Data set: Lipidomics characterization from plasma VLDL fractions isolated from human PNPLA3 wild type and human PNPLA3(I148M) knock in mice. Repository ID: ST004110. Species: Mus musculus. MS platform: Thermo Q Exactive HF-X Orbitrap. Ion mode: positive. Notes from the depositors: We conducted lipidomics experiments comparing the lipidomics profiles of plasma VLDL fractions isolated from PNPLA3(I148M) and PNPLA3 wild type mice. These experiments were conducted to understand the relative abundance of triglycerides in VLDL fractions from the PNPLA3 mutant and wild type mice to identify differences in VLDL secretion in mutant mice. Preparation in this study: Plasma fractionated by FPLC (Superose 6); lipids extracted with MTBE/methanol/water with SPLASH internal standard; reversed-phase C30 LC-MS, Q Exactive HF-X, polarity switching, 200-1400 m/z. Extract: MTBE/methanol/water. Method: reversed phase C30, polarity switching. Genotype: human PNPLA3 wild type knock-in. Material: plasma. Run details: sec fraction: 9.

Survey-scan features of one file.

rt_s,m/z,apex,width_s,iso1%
1126,660.6091,1.0e5,9,-
1127,637.6249,1.4e5,54,-
1127,392.2879,1.3e5,16,-
1128,343.1537,1.4e5,21,-
1128,496.3848,1.4e5,13,-
1128,327.2018,1.2e5,10,-
1129,356.2852,2.0e5,211,-
1129,266.1475,1.5e5,25,-
1129,647.5600,1.4e5,5,-
1129,725.6881,1.2e5,7,-
1130,215.1755,1.8e5,189,-
1130,274.2015,1.1e5,6,-
1132,545.5410,1.3e5,20,-
1132,305.0292,1.2e5,25,-
1132,605.6002,4.3e5,143,-
1132,546.2857,1.8e5,45,-
1132,283.1874,1.4e5,25,-
1132,251.1254,1.1e5,7,-
1133,279.1440,1.4e5,17,-
1133,483.2717,1.3e5,8,-
1133,432.2383,1.2e5,7,-
1134,204.1239,1.7e5,5,-
1134,378.3208,1.7e5,6,-
1134,408.3322,1.6e5,325,-
1134,343.2456,1.4e5,13,-
1134,373.1832,1.4e5,13,-
1134,261.2424,1.3e5,32,-
1134,281.2335,1.3e5,18,-
1134,293.1970,1.1e5,4,-
1134,510.4036,1.1e5,6,-
1135,279.1579,1.5e5,25,-
1135,209.1649,1.3e5,31,-
1135,203.1503,1.2e5,14,-
1135,667.6624,1.2e5,8,-
1135,267.1438,1.1e5,7,-
1135,307.1880,1.1e5,8,-
1136,219.1449,2.4e5,452,-
1136,606.6023,2.3e5,120,-
1136,337.2344,1.9e5,264,-
1137,212.1757,1.6e5,91,-
1137,302.2337,1.6e5,25,-
1137,429.3187,1.4e5,17,-
1137,559.5564,1.3e5,8,-
1137,1071.9397,1.3e5,10,-
1138,210.0985,1.5e5,20,-
1138,341.1117,1.4e5,12,-
1138,320.2558,1.4e5,18,-
1138,293.1722,1.4e5,60,-
1138,286.2376,1.3e5,11,-
1138,355.2452,1.1e5,9,-
1139,385.2925,2.4e5,240,-
1139,672.5266,1.7e5,4,-
1139,760.8639,1.4e5,3,-
1139,466.3752,1.2e5,13,-
1139,278.1600,1.1e5,13,-
1139,339.2139,1.4e5,13,-
1139,272.1855,1.3e5,25,-
1140,329.1568,1.5e5,9,-
1140,271.1764,1.3e5,22,-
1143,592.5653,3.0e5,91,-
1143,311.1446,1.4e5,59,-
1143,258.1561,1.3e5,29,-
1143,240.1899,1.2e5,15,-
1144,204.1240,1.3e5,16,-
1145,341.2299,1.2e5,5,-
1146,343.2457,1.6e5,20,-
1146,341.1570,1.5e5,38,-
1146,246.1203,1.5e5,84,-
1146,297.1670,1.4e5,33,-
1146,279.1578,1.2e5,11,-
1147,378.3209,1.5e5,13,-
1147,281.1598,1.5e5,54,-
1147,392.2879,1.5e5,17,-
1147,243.0194,1.3e5,31,-
1147,257.1144,1.3e5,8,-
1147,503.4938,1.2e5,4,-
1147,245.1362,1.1e5,9,-
1147,740.5783,1.9e5,13,-
1147,262.1132,1.5e5,46,-
1147,494.4763,1.5e5,16,-
1147,283.0701,1.3e5,31,-
1147,315.1224,1.3e5,7,-
1147,726.4623,1.1e5,8,-
1148,329.1933,2.4e5,363,-
1148,420.3319,1.7e5,32,-
1148,645.6662,1.4e5,4,-
1148,207.1493,1.4e5,42,-
1148,264.1812,1.3e5,21,-
1148,725.6882,1.2e5,19,-
1148,240.1530,1.2e5,31,-
1149,669.6290,1.6e5,14,-
1149,381.3404,1.5e5,41,-
1149,210.0850,1.4e5,12,-
1149,211.1693,1.1e5,14,-
1150,265.1325,1.7e5,31,-
1150,373.1832,1.5e5,11,-
1150,323.2191,1.5e5,23,-
1150,444.3237,1.2e5,17,-
1150,230.1751,1.2e5,12,-
1151,700.6067,3.4e5,57,-
1151,325.1616,2.5e5,436,-
1151,251.1253,1.4e5,14,-
1151,233.1536,1.4e5,4,-
1151,343.1537,1.3e5,21,-
1151,301.1261,1.3e5,14,-
1152,281.1721,1.4e5,18,-
1153,1017.8937,3.0e5,6,94
1153,995.9128,2.5e5,8,75
1153,269.1605,1.9e5,44,-
1154,329.0050,1.6e5,63,-
1154,648.6307,1.5e5,19,-
1154,279.1441,1.4e5,11,-
1154,559.5566,1.4e5,5,-
1154,557.4460,1.3e5,5,-
1154,440.3850,1.0e5,7,-
1154,297.2035,1.3e5,11,-
1155,522.5080,1.5e5,9,-
1155,288.9219,1.4e5,24,-
1156,351.3297,2.0e5,352,-
1156,229.1047,1.4e5,36,-
1156,364.3055,1.4e5,12,-
1157,393.2976,1.2e5,11,-
1157,329.1570,1.1e5,12,-
1159,369.2977,2.2e5,389,-
1159,337.1604,1.5e5,11,-
1159,263.1866,1.4e5,10,-
1159,432.2382,1.1e5,11,-
1160,483.2721,1.7e5,34,-
1160,407.3347,1.4e5,27,-
1160,659.5138,1.2e5,7,-
1161,761.6713,1.8e5,23,-
1161,210.0985,1.6e5,22,-
1161,419.3150,1.4e5,11,-
1161,286.2376,1.4e5,21,-
1161,378.3211,1.3e5,20,-
1161,249.1555,2.1e5,229,-
1161,746.6610,1.7e5,11,-
1161,453.3981,1.6e5,49,-
1161,916.7395,1.5e5,10,-
1161,210.0851,1.4e5,10,-
1161,235.1178,1.3e5,11,-
1161,335.9781,1.2e5,15,-
1161,503.4942,1.2e5,6,-
1162,531.5253,2.2e5,169,-
1162,255.2179,2.1e5,210,-
1162,267.1569,1.6e5,11,-
1162,667.6628,1.2e5,15,-
1163,240.1530,1.4e5,20,-
1163,660.6098,1.4e5,31,-
1164,429.3188,1.7e5,18,-
1164,337.1603,1.5e5,34,-
1164,545.5409,1.4e5,6,-
1164,279.1575,1.4e5,10,-
1164,218.1080,1.3e5,8,-
1165,271.1764,1.4e5,22,-
1165,311.1445,1.3e5,18,-
1165,341.1117,1.3e5,33,-
1166,338.2174,1.8e5,39,-
1166,281.2335,1.6e5,16,-
1166,293.1722,1.5e5,28,-
1166,801.4945,1.5e5,17,-
1166,518.2600,1.4e5,15,-
1166,278.2689,1.4e5,20,-
1166,440.3139,1.3e5,9,-
1167,248.1241,1.8e5,170,-
1167,261.2424,1.3e5,16,-
1168,268.1397,1.9e5,675,-
1168,564.5349,1.4e5,17,-
1168,262.0504,1.3e5,7,-
1168,466.3749,1.3e5,4,-
1168,302.2337,1.7e5,30,-
1168,360.3237,1.5e5,35,-
1168,746.5633,1.4e5,16,-
1168,349.2344,1.2e5,6,-
1169,309.1305,1.9e5,310,-
1169,706.5943,1.4e5,14,-
1169,214.0897,1.0e5,9,-
1170,240.1706,1.9e5,29,-
1170,309.1675,1.3e5,4,-
1171,283.1874,1.7e5,35,-
1171,373.1832,1.3e5,12,-
1172,452.3583,1.7e5,55,-
1172,220.1057,1.2e5,9,-
1172,211.1441,1.2e5,11,-
1173,207.1492,1.6e5,21,-
1173,723.5166,1.2e5,8,-
1174,443.1830,3.6e5,199,-
1174,231.1350,1.8e5,195,-
1174,233.1536,1.3e5,7,-
1175,415.3032,3.2e5,272,-
1175,283.2243,3.1e5,256,-
1175,430.3642,1.8e5,7,-
1175,766.7176,1.8e5,75,-
1175,604.5465,1.7e5,7,-
1175,725.6883,1.6e5,25,-
1175,343.2456,1.5e5,25,-
1175,341.2298,1.3e5,18,-
1175,866.7238,1.3e5,11,-
1175,235.1915,1.2e5,17,-
1175,213.1096,3.6e5,371,-
1175,562.5756,2.3e5,111,-
1175,743.6782,1.6e5,11,-
1175,717.7236,1.5e5,30,-
1175,740.5786,1.5e5,23,-
1175,281.1722,1.5e5,43,-
1175,261.1961,1.5e5,59,-
1175,364.3053,1.3e5,13,-
1176,992.7717,4.3e5,5,63
1176,212.1586,2.3e5,472,-
1176,280.1759,2.0e5,253,-
1176,241.0696,1.5e5,33,-
1176,476.3065,1.5e5,5,-
1176,339.2139,1.3e5,18,-
1176,251.1255,1.2e5,11,-
1177,335.2189,1.9e5,39,-
1177,228.1456,1.6e5,23,-
1177,392.2878,1.5e5,16,-
1177,659.5145,1.3e5,5,-
1178,264.1810,1.3e5,11,-
1178,279.1578,1.3e5,5,-
1179,240.1452,1.8e5,713,-
1179,453.3253,1.7e5,54,-
1179,373.1832,1.6e5,18,-
1179,338.1079,1.5e5,8,-
1179,212.1758,1.5e5,36,-
1179,306.0312,1.2e5,10,-
1179,667.6625,1.2e5,5,-
1179,333.2398,1.1e5,11,-
1180,816.7106,1.8e5,7,-
1180,278.1601,1.5e5,47,-
1180,209.1649,1.5e5,23,-
1180,248.1120,1.3e5,5,-
1180,274.2015,1.2e5,9,-
1180,315.1223,1.2e5,14,-
1181,414.2697,1.9e5,71,-
1181,267.1568,1.6e5,13,-
1181,311.1445,1.6e5,18,-
1181,270.1424,1.4e5,11,-
1182,633.6316,3.8e5,152,-
1182,606.6022,1.5e5,11,-
1182,582.5646,1.1e5,7,-
1182,893.7441,2.6e5,7,-
1182,214.1801,1.7e5,122,-
1182,282.1175,1.6e5,111,-
1182,365.1924,1.5e5,52,-
1182,897.6949,1.3e5,5,-
1183,564.5562,3.0e5,57,-
1183,261.2424,1.4e5,8,-
1183,686.6565,1.4e5,19,-
1184,265.1265,1.8e5,9,-
1185,578.5705,1.6e5,64,-
1186,265.2386,2.2e5,131,-
1186,689.6420,2.0e5,125,-
1186,638.6275,1.6e5,50,-
1186,210.0986,1.4e5,19,-
1187,263.1865,1.4e5,41,-
1187,740.7013,1.4e5,63,-
1187,286.2376,1.3e5,15,-
1188,224.1500,1.9e5,236,-
1188,432.2383,1.9e5,40,-
1188,224.9080,1.4e5,5,-
1188,211.1440,1.4e5,10,-
1189,257.1607,2.0e5,131,-
1189,407.3345,1.7e5,7,-
1189,340.3323,1.6e5,132,-
1189,973.7252,1.6e5,4,-
1189,321.2643,1.6e5,87,-
1189,277.2020,1.4e5,3,-
1189,323.2186,1.2e5,7,-
1189,438.2276,1.2e5,13,-
1189,440.3851,1.1e5,6,-
1189,214.0897,1.1e5,4,-
1190,437.1934,2.7e5,138,-
1190,452.3581,1.8e5,20,-
1190,801.4949,1.8e5,20,-
1190,261.1961,1.5e5,15,-
1190,662.6646,1.5e5,46,-
1190,341.2297,1.4e5,9,-
1190,659.5139,1.3e5,6,-
1190,669.6287,1.2e5,4,-
1190,354.2850,1.1e5,7,-
1190,288.9219,1.4e5,7,-
1190,335.9780,1.4e5,10,-
1191,323.1825,1.9e5,61,-
1191,240.1530,1.2e5,8,-
1192,341.2661,4.0e5,372,-
1192,281.1598,1.6e5,10,-
1192,279.1579,1.5e5,22,-
1193,873.6951,2.9e5,7,45
1193,329.1569,1.4e5,33,-
1194,892.7396,3.8e5,7,80
1194,226.9514,3.0e5,293,-
1194,210.0850,1.7e5,13,-
1194,243.0193,1.2e5,11,-
1195,297.1670,1.7e5,60,-
1195,293.2085,1.3e5,6,-
1195,743.6787,1.3e5,10,-
1195,321.1666,1.2e5,11,-
1196,923.7111,4.0e5,8,74
1196,341.1116,1.8e5,12,-
1196,264.1812,1.3e5,5,-
1196,364.3053,1.3e5,13,-
1196,240.1080,1.2e5,5,-
1197,744.6733,2.1e5,253,-
1197,307.2490,1.9e5,258,-
1197,372.2803,1.7e5,30,-
1197,293.1969,1.4e5,12,-
1197,278.2689,1.4e5,13,-
1197,341.2297,1.3e5,11,-
1197,942.7554,2.7e5,4,-
1197,432.2805,2.0e5,314,-
1197,293.1721,1.5e5,17,-
1197,339.2139,1.5e5,9,-
1197,241.0695,1.5e5,25,-
1197,791.6887,1.4e5,3,-
1197,203.1503,1.3e5,6,-
1197,269.2106,1.2e5,4,-
1198,230.2478,1.5e5,4,-
1198,522.5078,1.4e5,26,-
1198,746.5636,1.3e5,17,-
1198,224.9076,1.3e5,15,-
1198,672.5257,1.2e5,4,-
1199,787.6887,1.9e5,6,-
1199,965.7919,1.8e5,4,-
1199,229.1047,1.7e5,9,-
1199,281.2337,1.6e5,8,-
1199,279.1440,1.5e5,23,-
1199,207.1492,1.3e5,14,-
1199,859.7625,1.2e5,9,-
1200,295.2128,1.9e5,154,-
1200,252.1810,1.7e5,62,-
1200,257.1359,1.6e5,18,-
1200,496.3849,1.5e5,34,-
1200,313.1982,1.4e5,6,-
1200,272.1855,1.4e5,18,-
1201,1015.8076,3.1e5,5,67
1201,761.6716,2.5e5,46,-
1201,311.2557,2.0e5,238,-
1201,875.7559,1.6e5,16,-
1201,218.1080,1.1e5,7,-
1202,302.2336,1.6e5,14,-
1202,660.6092,1.5e5,29,-
1202,248.1120,1.4e5,13,-
1203,281.1599,1.4e5,11,-
1203,217.1197,1.4e5,6,-
1204,257.1724,1.5e5,11,-
1204,277.2020,1.5e5,12,-
1204,545.5409,1.9e5,53,-
1204,294.9389,1.7e5,88,-
1204,444.3235,1.6e5,32,-
1204,587.5881,1.4e5,13,-
1204,430.3641,1.4e5,19,-
1205,272.1548,3.3e5,177,-
1205,219.0859,1.9e5,223,-
1205,331.2091,1.7e5,142,-
1205,408.3325,1.6e5,5,-
1205,257.1143,1.5e5,4,-
1205,240.1529,1.0e5,7,-
1206,381.1494,2.0e5,134,-
1206,381.3402,1.6e5,11,-
1206,466.3752,1.4e5,5,-
1206,306.0312,1.3e5,6,-
1207,994.7862,3.1e5,5,94
1207,873.6944,3.0e5,5,-
1207,801.4947,1.5e5,19,-
1207,320.2558,1.5e5,67,-
1208,842.7237,2.8e5,9,77
1208,269.1604,2.3e5,57,-
1208,634.6334,2.0e5,133,-
1208,453.3253,1.7e5,19,-
1208,228.1456,1.2e5,7,-
1209,971.7871,2.5e5,6,-
1209,204.1239,1.6e5,32,-
1209,251.1254,1.2e5,9,-
1210,227.1868,2.4e5,398,-
1210,266.1965,1.8e5,411,-
1210,360.3236,1.5e5,8,-
1210,258.1561,1.5e5,9,-
1210,294.2276,1.3e5,12,-
1210,739.7036,1.1e5,8,-
1210,354.2850,1.1e5,7,-
1211,268.1397,1.8e5,53,-
1211,278.1601,1.5e5,5,-
1211,823.6795,2.3e5,5,-
1211,212.1757,1.9e5,39,-
1211,364.3052,1.7e5,5,-
1212,265.0035,1.6e5,17,-
1212,414.2696,1.6e5,7,-
1212,211.1440,1.3e5,19,-
1213,680.5789,3.3e5,168,-
1213,759.6734,2.7e5,92,-
1213,906.7547,1.9e5,3,-
1213,338.2174,1.8e5,32,-
1213,875.7555,1.7e5,8,-
1213,283.0701,1.3e5,15,-
1213,791.6899,1.3e5,8,-
1213,432.2380,1.3e5,6,-
1214,792.7083,4.2e5,8,47
1214,620.5969,2.8e5,48,-
1214,703.6901,1.9e5,9,-
